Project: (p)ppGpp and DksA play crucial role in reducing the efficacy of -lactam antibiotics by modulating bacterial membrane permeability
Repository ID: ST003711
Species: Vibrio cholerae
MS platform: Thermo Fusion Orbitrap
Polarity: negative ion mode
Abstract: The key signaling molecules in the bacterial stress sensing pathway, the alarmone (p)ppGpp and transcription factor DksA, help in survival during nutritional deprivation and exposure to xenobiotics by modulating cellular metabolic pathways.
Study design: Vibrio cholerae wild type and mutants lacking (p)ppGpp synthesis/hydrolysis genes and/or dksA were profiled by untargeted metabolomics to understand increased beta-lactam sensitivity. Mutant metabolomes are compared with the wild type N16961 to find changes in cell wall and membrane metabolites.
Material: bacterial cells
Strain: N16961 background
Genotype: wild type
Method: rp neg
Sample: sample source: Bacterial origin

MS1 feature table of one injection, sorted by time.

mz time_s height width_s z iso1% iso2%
127.0399 226 2.0e4 9 - - -
199.8869 226 8.6e3 58 - - -
180.9820 226 2.7e3 12 - - -
111.0086 228 4.6e3 83 - - -
452.9230 228 4.3e3 62 - - -
167.8367 228 4.1e3 7 - - -
163.8394 228 3.9e3 35 - - -
244.9855 228 3.8e3 94 - - -
530.8661 228 3.6e3 39 - - -
155.0348 228 3.0e3 7 - - -
240.9289 228 2.9e3 18 - - -
183.0274 230 3.4e4 7 - - -
200.0177 230 9.6e3 7 - - -
185.0455 230 7.8e3 14 - - -
133.0505 230 5.9e3 9 - - -
456.8615 230 4.0e3 51 - - -
507.8760 230 3.9e3 69 - - -
300.9025 230 3.8e3 23 - - -
95.0249 230 3.0e3 14 - - -
233.9470 230 3.0e3 11 - - -
164.0352 230 2.9e3 11 - - -
174.8287 230 2.9e3 14 - - -
90.9930 231 1.3e4 32 - - -
144.0665 231 1.3e4 455 - - -
179.0349 231 5.1e3 53 - - -
238.1086 231 4.7e3 30 - - -
136.8940 231 3.2e3 12 - - -
387.1146 231 2.9e3 23 - - -
245.1144 233 2.9e4 7 - - -
551.0825 233 4.9e3 18 - - -
94.9249 233 4.3e3 103 - - -
304.9139 233 4.0e3 37 - - -
74.0246 233 2.9e3 12 - - -
113.0002 233 2.7e3 14 - - -
158.0458 233 2.5e3 32 - - -
413.0047 235 3.3e4 5 - - -
217.1194 235 2.2e4 9 - - -
91.0141 235 1.8e4 51 - - -
479.9836 235 1.7e4 5 - - -
210.9497 235 7.8e3 220 - - -
